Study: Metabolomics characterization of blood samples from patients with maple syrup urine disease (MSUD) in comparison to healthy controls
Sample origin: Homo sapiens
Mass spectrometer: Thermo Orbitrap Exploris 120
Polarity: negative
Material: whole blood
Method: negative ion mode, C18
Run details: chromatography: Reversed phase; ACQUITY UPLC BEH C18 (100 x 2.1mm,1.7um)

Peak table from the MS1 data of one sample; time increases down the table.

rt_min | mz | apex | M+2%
1.66 | 108.9010 | 1.8e6 | -
1.66 | 152.0756 | 4.6e5 | -
1.66 | 281.1166 | 3.4e5 | -
1.66 | 329.9443 | 2.9e5 | -
1.66 | 294.9755 | 2.9e5 | -
1.66 | 227.0613 | 1.1e6 | -
1.66 | 89.0386 | 9.6e5 | -
1.66 | 89.0266 | 4.0e5 | -
1.66 | 263.0257 | 3.9e5 | -
1.66 | 117.0547 | 6.0e5 | -
1.66 | 283.0827 | 3.7e5 | -
1.67 | 133.0132 | 8.5e5 | -
1.67 | 170.1056 | 1.3e6 | -
1.67 | 253.0643 | 3.2e5 | -
1.68 | 90.0270 | 1.8e6 | -
1.68 | 237.0902 | 1.6e6 | -
1.68 | 273.0546 | 4.7e5 | -
1.68 | 229.0584 | 4.2e5 | -
1.68 | 89.0201 | 3.4e5 | -
1.68 | 168.0960 | 3.0e5 | -
1.68 | 191.0820 | 3.0e5 | -
1.69 | 119.9460 | 6.8e5 | -
1.69 | 117.0183 | 7.4e5 | -
1.70 | 133.0132 | 7.6e5 | -
1.72 | 356.1637 | 3.0e5 | -
1.73 | 104.9528 | 1.5e6 | -
1.73 | 233.0621 | 4.6e5 | -
1.73 | 171.0072 | 4.1e5 | -
1.73 | 89.0201 | 3.9e5 | -
1.74 | 89.0249 | 5.6e5 | -
1.74 | 176.0380 | 2.9e5 | -
1.75 | 104.9528 | 1.5e6 | -
1.75 | 147.0442 | 1.0e6 | -
1.75 | 351.1321 | 5.4e5 | -
1.75 | 300.0466 | 3.5e5 | -
1.75 | 290.0176 | 3.0e5 | -
1.75 | 222.0299 | 2.5e6 | -
1.75 | 89.0082 | 8.2e5 | -
1.75 | 278.0519 | 7.6e5 | -
1.75 | 257.9943 | 5.5e5 | -
